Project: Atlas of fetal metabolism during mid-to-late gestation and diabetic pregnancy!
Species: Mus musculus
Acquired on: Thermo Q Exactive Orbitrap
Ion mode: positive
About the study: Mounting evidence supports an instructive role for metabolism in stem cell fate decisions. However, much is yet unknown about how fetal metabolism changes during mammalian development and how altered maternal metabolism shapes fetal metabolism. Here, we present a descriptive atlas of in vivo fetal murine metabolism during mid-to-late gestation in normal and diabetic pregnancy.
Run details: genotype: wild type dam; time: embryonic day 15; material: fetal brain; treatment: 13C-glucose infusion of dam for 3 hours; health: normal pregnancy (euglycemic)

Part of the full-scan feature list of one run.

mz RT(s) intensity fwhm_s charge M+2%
118.082 911 5.1e3 251 - -
384.220 911 4.3e3 97 - -
82.014 911 4.0e3 84 - -
172.169 915 4.8e3 63 - -
210.185 915 3.9e3 46 - -
104.067 915 3.5e3 14 - -
331.943 918 5.8e3 196 - -
185.154 918 4.4e3 42 - -
212.091 925 1.2e5 49 - -
280.983 925 1.0e4 263 - -
335.157 925 5.5e3 123 - -
427.931 925 5.2e3 123 - -
154.086 925 5.0e3 153 - -
123.007 925 4.8e3 14 - -
377.924 925 4.6e3 45 - -
325.960 925 4.5e3 52 - -
178.903 925 4.4e3 39 - -
122.970 925 4.1e3 56 - -
335.944 925 3.5e3 35 - -
212.129 929 4.8e4 28 - -
212.064 929 2.9e4 14 - -
157.028 929 8.7e3 351 - -
118.100 929 6.6e3 80 - -
709.790 932 6.1e3 45 - -
192.167 932 4.3e3 125 - -
434.867 932 4.3e3 25 - -
288.252 932 3.7e3 56 - -
197.009 936 8.6e3 260 - -
257.967 936 7.9e3 237 - -
316.990 936 5.6e3 163 - -
171.089 936 5.4e3 21 - -
356.005 936 4.8e3 63 - -
348.978 936 4.5e3 52 - -
174.149 936 4.2e3 91 - -
212.060 939 4.7e4 66 - -
118.091 939 4.7e3 80 - -
337.939 939 4.4e3 77 - -
121.973 939 3.6e3 38 - -
545.997 943 8.3e3 267 - -
304.936 943 4.6e3 77 - -
171.120 943 4.5e3 114 - -
205.118 943 4.1e3 28 - -
311.944 946 1.0e4 191 - -
220.177 946 4.7e3 63 - -
156.138 946 4.1e3 35 - -
171.149 950 2.3e5 128 - -
141.051 950 3.4e4 330 - -
212.056 950 1.4e4 31 - -
256.983 950 9.1e3 270 - -
218.110 950 4.4e3 42 - -
124.004 950 4.1e3 63 - -
334.960 953 5.2e3 177 - -
289.933 953 4.1e3 42 - -
261.945 953 4.0e3 14 - -
104.074 953 3.8e3 42 - -
212.178 956 4.9e4 49 - -
212.063 956 3.2e4 42 - -
453.901 956 7.8e3 185 - -
247.982 956 7.0e3 205 - -
419.892 956 5.1e3 191 - -
347.965 956 4.6e3 97 - -
471.882 956 3.8e3 28 - -
370.981 960 1.9e4 246 - -
352.970 960 8.5e3 209 - -
355.944 960 5.0e3 182 - -
169.086 960 4.1e3 97 - -
136.946 960 3.8e3 111 - -
212.013 963 5.6e4 149 1 -
171.993 963 7.5e3 97 - -
156.990 963 6.7e3 160 - -
434.866 963 4.5e3 83 - -
210.185 963 3.9e3 42 - -
212.111 967 9.8e3 145 - -
376.937 967 4.2e3 129 - -
220.132 967 4.0e3 69 - -
373.944 970 1.7e4 213 - -
437.924 970 8.1e3 192 - -
419.914 970 5.2e3 153 - -
541.042 970 4.9e3 115 - -
367.910 970 4.9e3 104 - -
150.026 970 3.6e3 52 - -
193.002 970 3.6e3 31 - -
271.226 974 4.5e3 31 - -
298.959 974 4.0e3 25 - -
100.040 974 4.0e3 31 - -
175.107 974 3.9e3 35 - -
134.045 977 5.9e3 288 - -
378.899 981 2.2e4 254 - -
352.937 981 5.9e3 188 - -
239.964 984 5.9e3 260 - -
299.956 984 4.3e3 62 - -
212.015 988 3.2e4 31 - -
212.119 988 9.7e3 52 - -
180.003 988 6.8e3 163 - -
118.121 988 5.5e3 31 - -
274.993 991 3.1e4 223 - -
162.070 991 1.6e4 246 - -
233.967 991 1.5e4 223 - -
277.957 991 1.3e4 188 - -
212.073 991 1.3e4 55 - -
379.899 991 5.2e3 160 - -
199.014 991 4.4e3 146 - -
212.105 995 4.2e4 219 - -
346.981 995 3.7e4 213 1 -
375.936 995 2.6e4 280 - -
269.004 995 1.4e4 167 - -
221.017 995 1.1e4 290 - -
275.977 995 8.8e3 237 - -
226.107 995 5.7e3 55 - -
194.098 995 4.1e3 72 - -
166.050 995 4.0e3 28 - -
288.252 995 3.9e3 72 - -
452.880 998 1.5e4 230 - -
294.024 998 9.6e3 192 - -
313.933 998 5.0e3 157 - -
471.882 998 4.5e3 59 - -
286.200 998 4.4e3 48 - -
118.091 998 4.4e3 35 - -
377.924 998 3.9e3 41 - -
351.936 1002 4.2e4 216 - -
198.001 1002 3.5e4 254 - -
250.994 1002 3.3e4 216 - -
216.048 1002 1.0e4 212 - -
245.019 1002 5.4e3 73 - -
190.144 1002 4.9e3 236 - -
337.940 1002 4.4e3 55 - -
172.169 1002 4.3e3 118 - -
187.132 1002 4.0e3 41 - -
143.039 1005 1.6e5 282 1 -
297.959 1005 3.4e4 271 - -
240.047 1005 9.2e3 277 - -
403.937 1005 7.6e3 181 - -
375.902 1005 4.6e3 80 - -
187.107 1005 4.5e3 139 - -
150.026 1005 4.4e3 52 - -
153.050 1005 4.1e3 21 - -
415.914 1005 3.9e3 48 - -
117.139 1005 3.8e3 45 - -
197.017 1008 7.1e4 230 - -
72.081 1008 5.9e4 332 - -
173.017 1008 1.7e4 202 - -
156.002 1008 7.0e3 156 - -
450.009 1008 5.8e3 135 - -
352.920 1008 5.6e3 132 - -
198.016 1008 5.6e3 170 - -
214.180 1008 4.5e3 31 - -
178.903 1008 4.5e3 114 - -
142.052 1008 3.7e3 21 - -
284.196 1012 1.9e4 195 - -
274.943 1012 1.7e4 223 - -
212.081 1012 1.7e4 20 - -
212.136 1012 1.6e4 97 - -
199.980 1012 6.8e3 185 - -
223.979 1012 5.6e3 230 - -
260.997 1012 4.8e3 90 - -
348.978 1012 4.6e3 41 - -
186.045 1012 4.0e3 17 - -
212.174 1015 5.0e4 59 - -
257.152 1015 4.5e4 149 - -
251.977 1015 2.4e4 223 - -
174.001 1015 1.8e4 202 - -
155.990 1015 5.6e3 153 - -
394.967 1015 4.4e3 62 - -
325.960 1015 4.3e3 69 - -
279.092 1015 4.1e3 73 - -
212.069 1019 7.5e3 73 - -
167.047 1019 5.1e3 62 - -
135.080 1019 4.7e3 110 - -
249.195 1019 4.3e3 55 - -
143.070 1019 4.1e3 219 - -
384.220 1019 3.7e3 24 - -
300.922 1022 1.1e4 205 - -
222.965 1022 5.8e3 31 - -
171.088 1022 5.5e3 27 - -
204.159 1022 4.1e3 79 - -
212.060 1026 4.6e4 62 - -
212.131 1026 2.8e4 17 - -
212.010 1026 2.7e4 45 - -
118.072 1026 6.0e3 76 - -
104.059 1026 4.0e3 27 - -
100.040 1026 4.0e3 45 - -
212.178 1029 5.7e4 66 1 -
171.172 1029 6.0e3 66 - -
268.103 1029 5.4e3 191 - -
304.936 1029 4.0e3 31 - -
273.959 1032 5.0e4 219 - -
418.892 1032 2.7e4 216 - -
359.921 1032 7.6e3 229 - -
538.838 1032 7.0e3 181 - -
95.040 1032 6.1e3 138 - -
321.912 1032 5.4e3 174 - -
360.901 1032 4.2e3 31 - -
226.179 1032 4.2e3 17 - -
223.985 1032 3.7e3 35 - -
212.128 1036 5.0e4 24 - -
202.068 1036 1.1e4 275 - -
178.968 1036 8.8e3 135 - -
217.082 1036 8.3e3 298 - -
118.100 1036 6.5e3 86 - -
216.123 1036 4.8e3 83 - -
